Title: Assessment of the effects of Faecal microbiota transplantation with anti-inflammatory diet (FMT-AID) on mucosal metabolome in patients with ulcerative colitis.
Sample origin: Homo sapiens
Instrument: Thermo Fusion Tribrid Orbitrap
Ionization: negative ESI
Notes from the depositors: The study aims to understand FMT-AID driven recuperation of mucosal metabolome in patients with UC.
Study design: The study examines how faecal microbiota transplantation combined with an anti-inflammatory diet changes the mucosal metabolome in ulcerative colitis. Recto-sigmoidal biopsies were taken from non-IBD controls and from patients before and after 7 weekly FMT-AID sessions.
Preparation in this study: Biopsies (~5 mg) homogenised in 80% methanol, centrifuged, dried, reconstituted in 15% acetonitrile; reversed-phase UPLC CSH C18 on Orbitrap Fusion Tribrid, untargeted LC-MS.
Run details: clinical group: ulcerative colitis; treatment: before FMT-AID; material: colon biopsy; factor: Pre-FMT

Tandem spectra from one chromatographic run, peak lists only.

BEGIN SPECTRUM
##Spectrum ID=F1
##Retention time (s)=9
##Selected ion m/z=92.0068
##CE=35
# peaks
83.7856/100
69.7336/96
80.2336/93
70.2395/92
62.1426/92
56.8618/91
73.9110/90
50.6024/88
63.9347/87
51.4141/81
END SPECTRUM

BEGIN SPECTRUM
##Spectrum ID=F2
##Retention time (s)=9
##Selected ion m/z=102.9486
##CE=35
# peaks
57.0343/100
75.0085/72
70.8866/49
101.0259/47
END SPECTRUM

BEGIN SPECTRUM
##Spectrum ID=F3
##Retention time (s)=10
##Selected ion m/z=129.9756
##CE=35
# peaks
61.9880/100
88.0401/10
88.0324/3
61.9566/3
108.9798/2
76.0168/2
END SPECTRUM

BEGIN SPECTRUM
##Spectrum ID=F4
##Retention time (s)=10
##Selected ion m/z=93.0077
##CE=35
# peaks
51.7055/100
52.7029/99
58.4661/94
END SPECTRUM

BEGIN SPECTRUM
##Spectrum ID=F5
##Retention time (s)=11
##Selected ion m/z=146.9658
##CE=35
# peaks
61.9881/100
58.9586/3
END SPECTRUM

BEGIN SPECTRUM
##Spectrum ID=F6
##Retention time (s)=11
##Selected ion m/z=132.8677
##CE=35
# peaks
132.8675/100
87.0085/18
115.9206/11
62.9660/8
122.0243/7
END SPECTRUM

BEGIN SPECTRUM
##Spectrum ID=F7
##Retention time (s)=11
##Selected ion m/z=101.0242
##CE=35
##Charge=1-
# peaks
57.0344/100
74.0612/86
END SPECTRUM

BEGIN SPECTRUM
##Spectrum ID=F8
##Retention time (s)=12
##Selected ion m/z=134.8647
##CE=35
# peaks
89.0241/100
134.8650/31
75.0085/7
END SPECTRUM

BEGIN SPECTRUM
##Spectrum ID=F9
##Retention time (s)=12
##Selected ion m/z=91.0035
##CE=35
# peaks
72.9927/100
61.2431/64
77.7118/52
72.8959/50
50.2319/49
62.1844/49
71.7581/47
50.6401/46
78.5529/42
END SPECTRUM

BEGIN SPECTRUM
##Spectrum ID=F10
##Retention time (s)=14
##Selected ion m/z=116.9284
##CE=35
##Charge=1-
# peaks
99.9255/100
116.9282/86
73.0292/6
END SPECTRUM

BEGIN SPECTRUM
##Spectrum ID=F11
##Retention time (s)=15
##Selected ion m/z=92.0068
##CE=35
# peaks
82.6550/100
53.2788/97
56.7860/94
END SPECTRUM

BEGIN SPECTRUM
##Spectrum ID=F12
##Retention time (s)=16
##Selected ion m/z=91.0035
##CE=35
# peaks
72.9928/100
57.8603/46
69.3176/42
63.6475/41
58.3888/41
64.1335/41
END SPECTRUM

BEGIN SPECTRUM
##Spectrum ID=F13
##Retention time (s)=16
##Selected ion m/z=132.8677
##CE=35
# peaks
132.8676/100
87.0085/55
115.9204/47
100.9333/41
108.1155/17
85.8866/16
112.9920/16
69.9927/15
54.0439/15
END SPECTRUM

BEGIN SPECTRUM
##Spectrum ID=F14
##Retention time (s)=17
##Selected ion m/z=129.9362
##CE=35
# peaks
61.9880/100
88.0401/16
51.9154/3
83.9811/3
64.9124/3
END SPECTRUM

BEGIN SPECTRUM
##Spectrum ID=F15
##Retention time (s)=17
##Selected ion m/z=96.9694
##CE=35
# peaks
79.9571/100
78.9588/30
END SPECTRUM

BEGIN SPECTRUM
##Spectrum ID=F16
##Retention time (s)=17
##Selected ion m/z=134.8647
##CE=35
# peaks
89.0241/100
134.8651/12
75.0086/4
92.0251/3
107.0360/3
99.9256/3
87.0083/2
126.0406/2
END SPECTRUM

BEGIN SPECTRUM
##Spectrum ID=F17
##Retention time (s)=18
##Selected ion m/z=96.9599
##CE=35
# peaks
96.9598/100
79.9571/45
78.9587/15
END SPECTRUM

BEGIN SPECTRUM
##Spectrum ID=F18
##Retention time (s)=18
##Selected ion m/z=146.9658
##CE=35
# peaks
61.9880/100
102.9319/2
END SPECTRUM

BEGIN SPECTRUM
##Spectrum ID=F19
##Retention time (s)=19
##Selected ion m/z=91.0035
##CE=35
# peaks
72.9928/100
59.0259/40
72.0707/40
67.0879/39
END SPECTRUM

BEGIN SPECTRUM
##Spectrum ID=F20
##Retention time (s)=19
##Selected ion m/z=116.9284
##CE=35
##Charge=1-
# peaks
99.9255/100
116.9282/88
73.0292/6
END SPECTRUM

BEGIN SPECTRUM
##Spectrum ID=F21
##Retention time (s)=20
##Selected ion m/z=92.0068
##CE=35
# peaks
68.8086/100
52.0566/95
60.1635/85
51.0890/85
60.4702/83
END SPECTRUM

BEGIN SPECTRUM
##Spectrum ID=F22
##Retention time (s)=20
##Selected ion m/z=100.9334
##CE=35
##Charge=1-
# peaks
100.9334/100
57.0342/72
88.2188/53
95.5631/51
88.2553/50
50.8813/50
77.5193/49
54.4835/46
77.7623/45
END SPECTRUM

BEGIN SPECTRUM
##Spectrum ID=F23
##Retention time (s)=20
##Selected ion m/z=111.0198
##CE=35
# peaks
111.0197/100
74.0919/19
89.1142/18
61.9279/17
END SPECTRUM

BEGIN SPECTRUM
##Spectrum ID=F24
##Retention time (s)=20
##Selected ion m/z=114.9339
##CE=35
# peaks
97.9310/100
114.9338/85
58.0853/10
111.1235/9
END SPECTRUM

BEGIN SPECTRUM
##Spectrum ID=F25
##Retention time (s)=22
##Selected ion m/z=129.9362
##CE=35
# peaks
61.9880/100
88.0401/12
56.8417/3
95.4373/3
59.2888/3
74.2429/3
126.8189/3
97.3957/3
END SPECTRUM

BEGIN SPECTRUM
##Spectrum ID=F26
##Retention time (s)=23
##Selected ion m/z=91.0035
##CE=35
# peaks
72.9929/100
79.8990/80
52.6745/75
85.1030/75
76.4483/74
77.7994/70
END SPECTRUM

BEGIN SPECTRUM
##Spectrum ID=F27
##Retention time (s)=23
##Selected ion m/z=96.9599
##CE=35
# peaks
96.9598/100
79.9571/44
78.9587/13
END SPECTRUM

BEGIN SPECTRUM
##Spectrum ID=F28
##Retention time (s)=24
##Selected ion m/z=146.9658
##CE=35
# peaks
61.9880/100
102.9317/5
END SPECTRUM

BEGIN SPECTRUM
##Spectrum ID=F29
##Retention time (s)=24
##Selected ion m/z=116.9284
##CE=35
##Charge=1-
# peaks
99.9255/100
116.9282/88
73.0292/4
END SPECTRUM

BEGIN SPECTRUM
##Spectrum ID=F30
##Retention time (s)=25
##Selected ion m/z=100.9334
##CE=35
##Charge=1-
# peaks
93.7181/100
73.4344/87
77.1775/82
59.0468/81
59.4775/78
53.2520/75
END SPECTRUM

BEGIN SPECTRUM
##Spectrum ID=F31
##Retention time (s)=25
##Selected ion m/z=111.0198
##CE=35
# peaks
111.0196/100
92.7707/19
64.6041/18
86.0094/17
70.1852/17
75.4678/17
75.8606/16
69.5721/16
54.4599/15
END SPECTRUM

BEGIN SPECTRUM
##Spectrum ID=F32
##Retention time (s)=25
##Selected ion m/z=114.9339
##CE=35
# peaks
97.9310/100
114.9338/71
52.3778/9
108.5942/8
76.6280/8
59.2098/8
63.7232/8
100.6498/7
63.6194/7
63.3196/7
END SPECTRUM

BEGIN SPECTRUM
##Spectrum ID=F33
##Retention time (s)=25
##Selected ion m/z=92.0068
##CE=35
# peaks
72.9930/100
56.0489/74
78.9229/71
85.0683/68
57.9821/67
END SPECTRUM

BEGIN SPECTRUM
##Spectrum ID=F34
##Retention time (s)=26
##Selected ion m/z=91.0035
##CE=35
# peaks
72.9928/100
57.1058/38
57.9953/34
71.2445/34
63.6115/32
52.9239/31
62.8463/31
END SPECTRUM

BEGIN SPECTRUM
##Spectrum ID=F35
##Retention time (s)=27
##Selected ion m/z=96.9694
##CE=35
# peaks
79.9570/100
78.9588/28
END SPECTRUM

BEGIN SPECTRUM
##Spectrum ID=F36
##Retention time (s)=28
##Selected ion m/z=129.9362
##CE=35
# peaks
61.9881/100
88.0401/12
79.0774/3
90.8564/3
75.3995/3
70.2366/2
50.2670/2
END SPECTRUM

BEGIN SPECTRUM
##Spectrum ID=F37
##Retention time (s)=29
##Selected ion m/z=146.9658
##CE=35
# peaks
61.9881/100
102.9318/19
102.9376/9
101.0242/8
END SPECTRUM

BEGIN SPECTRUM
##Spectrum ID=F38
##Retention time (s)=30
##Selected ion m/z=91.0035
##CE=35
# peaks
72.9928/100
65.7312/51
58.9226/50
END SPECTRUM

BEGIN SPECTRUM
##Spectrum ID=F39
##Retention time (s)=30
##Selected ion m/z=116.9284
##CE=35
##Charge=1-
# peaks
99.9255/100
116.9282/91
73.0292/8
END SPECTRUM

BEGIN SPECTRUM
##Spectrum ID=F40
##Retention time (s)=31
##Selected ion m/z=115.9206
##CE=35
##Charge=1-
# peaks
99.9256/100
115.9204/86
78.0475/14
70.0289/13
END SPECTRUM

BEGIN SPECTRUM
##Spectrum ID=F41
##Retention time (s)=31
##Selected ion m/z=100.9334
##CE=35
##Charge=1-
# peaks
100.9334/100
51.4055/65
70.3823/63
64.6802/62
84.5374/57
58.8798/55
75.7214/53
68.4331/51
75.0850/49
END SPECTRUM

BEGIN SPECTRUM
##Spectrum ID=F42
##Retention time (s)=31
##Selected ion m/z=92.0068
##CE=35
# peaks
71.2725/100
70.5105/91
85.8699/86
67.6855/85
59.7762/79
END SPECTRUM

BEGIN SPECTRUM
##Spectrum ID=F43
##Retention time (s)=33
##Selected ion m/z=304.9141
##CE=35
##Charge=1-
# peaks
146.9607/100
174.9557/88
203.2457/21
118.9661/20
129.8336/20
221.0054/18
77.0586/17
70.8847/17
84.9288/17
137.9848/17
END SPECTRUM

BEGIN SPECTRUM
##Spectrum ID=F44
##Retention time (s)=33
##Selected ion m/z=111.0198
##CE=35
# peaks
111.0197/100
69.7213/30
64.2710/28
65.9354/26
73.6850/26
66.7334/25
51.4159/25
END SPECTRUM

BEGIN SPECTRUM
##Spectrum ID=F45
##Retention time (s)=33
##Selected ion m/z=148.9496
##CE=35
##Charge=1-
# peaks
120.9545/100
52.4125/54
100.0063/49
103.7131/48
59.6260/48
58.0496/44
58.5988/44
84.8167/42
END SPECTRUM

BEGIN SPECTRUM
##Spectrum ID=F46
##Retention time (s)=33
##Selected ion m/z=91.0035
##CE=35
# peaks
53.9367/100
69.6963/88
89.2603/67
END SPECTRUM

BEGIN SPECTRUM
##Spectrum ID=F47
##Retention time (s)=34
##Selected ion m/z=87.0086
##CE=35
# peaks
87.0085/100
62.4408/28
68.7518/27
73.3090/26
50.4574/25
END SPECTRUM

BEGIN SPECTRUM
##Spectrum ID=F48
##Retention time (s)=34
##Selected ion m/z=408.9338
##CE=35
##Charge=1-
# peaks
75.0086/100
158.9783/91
173.1040/74
131.0824/69
142.9834/59
59.9178/36
241.0928/34
130.9827/34
112.9851/31
83.0087/30
END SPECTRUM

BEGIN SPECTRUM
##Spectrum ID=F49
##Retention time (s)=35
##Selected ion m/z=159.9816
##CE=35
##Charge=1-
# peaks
131.9837/100
103.9889/81
102.9883/75
130.9832/39
75.0085/15
59.0777/13
77.0432/13
105.1105/12
61.0765/11
77.8802/11
133.9761/11
50.9880/11
END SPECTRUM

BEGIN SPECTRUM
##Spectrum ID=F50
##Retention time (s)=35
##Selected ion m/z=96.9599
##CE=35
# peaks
96.9598/100
79.9570/44
78.9588/8
50.0180/4
END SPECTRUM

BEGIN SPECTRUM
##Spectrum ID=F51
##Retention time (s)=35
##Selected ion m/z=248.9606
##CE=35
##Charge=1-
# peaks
112.9853/100
END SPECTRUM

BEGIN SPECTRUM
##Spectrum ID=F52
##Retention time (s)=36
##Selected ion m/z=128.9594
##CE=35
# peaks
85.0292/100
58.9738/93
73.8534/86
77.7230/73
62.8401/70
70.5431/69
END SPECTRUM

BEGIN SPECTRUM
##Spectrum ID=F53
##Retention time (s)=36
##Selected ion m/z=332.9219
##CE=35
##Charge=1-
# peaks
112.9853/100
180.9727/4
END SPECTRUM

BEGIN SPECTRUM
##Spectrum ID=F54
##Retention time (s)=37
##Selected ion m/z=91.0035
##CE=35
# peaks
50.0121/100
63.9776/97
86.7830/95
END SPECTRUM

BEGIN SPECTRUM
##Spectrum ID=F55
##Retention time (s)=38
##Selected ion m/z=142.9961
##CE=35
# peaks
75.0084/100
96.9692/3
111.0085/2
END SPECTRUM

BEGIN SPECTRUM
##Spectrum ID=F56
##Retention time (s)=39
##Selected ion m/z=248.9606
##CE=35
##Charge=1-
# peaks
124.0070/100
112.9853/76
79.9570/16
END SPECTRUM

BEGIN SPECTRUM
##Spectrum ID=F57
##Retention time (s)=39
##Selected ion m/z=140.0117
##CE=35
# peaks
78.9588/100
END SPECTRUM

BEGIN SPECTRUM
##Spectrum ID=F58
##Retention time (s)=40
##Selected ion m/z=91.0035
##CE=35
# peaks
61.9341/100
83.0138/96
END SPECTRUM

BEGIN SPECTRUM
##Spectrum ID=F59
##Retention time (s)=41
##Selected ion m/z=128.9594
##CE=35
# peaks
99.0245/100
85.0293/66
72.8932/35
89.9784/30
86.0102/27
END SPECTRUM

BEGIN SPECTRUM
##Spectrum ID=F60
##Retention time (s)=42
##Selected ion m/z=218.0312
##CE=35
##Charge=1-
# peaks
218.0309/100
87.0063/10
200.0348/8
86.0100/6
170.0242/5
131.0133/4
172.0312/3
200.0204/2
130.0169/1
156.0449/1
173.0278/1
END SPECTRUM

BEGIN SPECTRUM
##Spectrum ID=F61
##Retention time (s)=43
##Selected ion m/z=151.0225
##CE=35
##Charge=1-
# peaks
105.0169/100
104.0206/3
131.0132/2
END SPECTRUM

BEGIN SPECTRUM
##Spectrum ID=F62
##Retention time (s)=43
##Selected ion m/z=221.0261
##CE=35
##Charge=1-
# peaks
175.0203/100
124.0071/4
174.0239/3
193.0308/3
203.0152/2
END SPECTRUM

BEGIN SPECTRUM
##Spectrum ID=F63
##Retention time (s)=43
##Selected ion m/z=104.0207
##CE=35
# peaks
74.0245/100
END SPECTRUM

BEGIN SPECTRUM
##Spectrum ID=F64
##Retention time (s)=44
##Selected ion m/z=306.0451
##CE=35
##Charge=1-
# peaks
174.0239/100
175.0202/82
288.0344/80
131.0132/42
130.0169/32
124.0071/14
306.0452/12
244.0272/12
262.0378/11
126.0029/11
115.0205/11
175.0411/6
218.0309/6
289.0307/5
END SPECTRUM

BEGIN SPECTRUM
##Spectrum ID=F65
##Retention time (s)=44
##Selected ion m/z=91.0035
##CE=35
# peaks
62.4474/100
73.2086/86
72.9930/82
77.3651/77
56.5217/73
END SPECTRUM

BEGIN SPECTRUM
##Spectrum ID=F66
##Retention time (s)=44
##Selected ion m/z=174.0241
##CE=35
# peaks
131.0823/100
END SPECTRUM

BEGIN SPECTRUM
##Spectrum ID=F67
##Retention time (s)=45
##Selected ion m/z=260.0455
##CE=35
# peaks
96.9693/100
78.9587/65
130.0169/62
129.0205/58
128.0350/24
131.0132/12
242.0462/11
217.0345/11
260.0453/10
80.9744/9
216.0381/9
242.0325/5
128.0244/5
138.9797/5
END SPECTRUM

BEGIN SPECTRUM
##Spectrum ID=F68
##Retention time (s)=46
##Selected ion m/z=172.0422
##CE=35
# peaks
128.0349/100
172.0423/38
78.9587/24
136.8626/22
149.9978/17
149.9619/14
149.9743/14
150.0510/14
149.9869/14
164.0138/13
134.8655/13
68.0405/13
147.9321/13
150.0745/11
END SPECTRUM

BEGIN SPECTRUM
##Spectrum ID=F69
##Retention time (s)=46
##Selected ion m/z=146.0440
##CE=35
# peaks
102.0557/100
128.0350/40
146.0455/22
END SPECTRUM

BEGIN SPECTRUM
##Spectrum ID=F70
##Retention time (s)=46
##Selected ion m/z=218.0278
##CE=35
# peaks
218.0309/100
78.9587/33
87.0063/12
168.0428/9
86.0099/5
127.8700/3
200.0201/2
163.9875/2
172.0315/2
71.0137/1
100.0085/1
66.9777/1
90.9579/1
87.8775/1
END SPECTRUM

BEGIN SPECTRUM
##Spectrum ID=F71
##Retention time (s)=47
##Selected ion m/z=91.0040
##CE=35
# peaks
72.9929/100
77.7267/60
57.0853/54
51.6414/53
86.3097/52
70.6511/51
70.1813/51
END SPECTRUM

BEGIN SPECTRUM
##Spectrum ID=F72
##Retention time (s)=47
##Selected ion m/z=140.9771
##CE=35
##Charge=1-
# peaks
78.9587/100
96.9693/22
122.9657/9
140.9762/3
END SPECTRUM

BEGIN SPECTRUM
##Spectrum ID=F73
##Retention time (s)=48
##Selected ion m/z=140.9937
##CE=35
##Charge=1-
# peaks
78.9588/100
96.9693/22
122.9657/8
105.0191/3
END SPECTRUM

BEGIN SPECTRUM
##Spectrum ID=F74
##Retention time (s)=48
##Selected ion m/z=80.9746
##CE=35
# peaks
78.9587/100
80.9744/62
62.9638/34
END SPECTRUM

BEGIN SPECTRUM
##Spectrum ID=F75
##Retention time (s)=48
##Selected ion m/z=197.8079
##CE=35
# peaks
162.8388/100
197.8078/39
160.8419/38
END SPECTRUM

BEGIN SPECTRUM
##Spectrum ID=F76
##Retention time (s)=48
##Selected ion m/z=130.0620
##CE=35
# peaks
88.0401/100
END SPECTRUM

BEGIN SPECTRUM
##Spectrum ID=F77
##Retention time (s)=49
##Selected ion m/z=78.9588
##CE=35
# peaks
78.9588/100
62.9639/4
END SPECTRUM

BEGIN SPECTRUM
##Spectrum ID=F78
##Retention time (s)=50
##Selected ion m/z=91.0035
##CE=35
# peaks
72.9929/100
55.3669/59
61.5570/59
END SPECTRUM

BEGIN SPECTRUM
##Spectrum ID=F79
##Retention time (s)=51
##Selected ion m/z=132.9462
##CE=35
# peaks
78.9588/100
96.9693/97
END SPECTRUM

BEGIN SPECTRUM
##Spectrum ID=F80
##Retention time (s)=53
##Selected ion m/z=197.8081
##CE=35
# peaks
162.8388/100
197.8077/39
160.8418/38
78.9587/22
96.9693/2
98.9736/2
END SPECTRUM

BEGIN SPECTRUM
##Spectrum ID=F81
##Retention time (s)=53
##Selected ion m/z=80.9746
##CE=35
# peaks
78.9588/100
80.9744/60
62.9638/32
END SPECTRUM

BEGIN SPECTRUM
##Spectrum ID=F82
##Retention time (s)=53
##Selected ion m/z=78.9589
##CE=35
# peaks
78.9587/100
62.9638/4
END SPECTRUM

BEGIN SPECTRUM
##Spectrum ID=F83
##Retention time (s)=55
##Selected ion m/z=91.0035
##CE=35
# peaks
73.9894/100
52.0627/90
77.9378/80
END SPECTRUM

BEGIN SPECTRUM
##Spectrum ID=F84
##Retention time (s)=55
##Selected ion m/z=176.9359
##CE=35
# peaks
78.9587/100
158.9251/10
176.9355/6
87.0085/2
END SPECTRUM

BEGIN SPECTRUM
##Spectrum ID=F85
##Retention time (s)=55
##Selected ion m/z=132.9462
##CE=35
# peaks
78.9588/100
96.9693/97
END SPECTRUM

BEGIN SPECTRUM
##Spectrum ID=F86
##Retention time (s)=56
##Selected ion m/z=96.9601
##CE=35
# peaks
78.9588/100
96.9598/5
END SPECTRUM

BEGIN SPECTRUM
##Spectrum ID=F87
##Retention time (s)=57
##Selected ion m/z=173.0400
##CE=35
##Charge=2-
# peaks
96.9693/100
78.9587/62
128.8812/8
136.8623/8
111.0811/7
75.0086/6
127.8735/6
317.3216/5
218.5126/5
125.5349/4
80.2563/4
138.1790/4
117.1436/4
64.5662/4
END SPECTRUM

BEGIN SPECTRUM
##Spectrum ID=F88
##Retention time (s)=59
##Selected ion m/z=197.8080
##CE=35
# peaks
162.8388/100
160.8417/39
197.8077/39
78.9587/24
98.9736/2
96.9694/2
END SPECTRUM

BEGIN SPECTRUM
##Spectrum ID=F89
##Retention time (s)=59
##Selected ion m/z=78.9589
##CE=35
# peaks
78.9587/100
62.9638/4
END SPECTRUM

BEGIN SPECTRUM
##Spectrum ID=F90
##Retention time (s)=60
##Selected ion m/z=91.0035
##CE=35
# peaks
53.7789/100
75.4839/98
67.0062/97
58.9160/81
END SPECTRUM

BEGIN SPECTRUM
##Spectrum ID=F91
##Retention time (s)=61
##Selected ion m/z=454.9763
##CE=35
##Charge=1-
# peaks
96.9693/100
259.0222/99
78.9587/24
199.0011/6
356.9988/6
138.9798/6
168.9905/4
END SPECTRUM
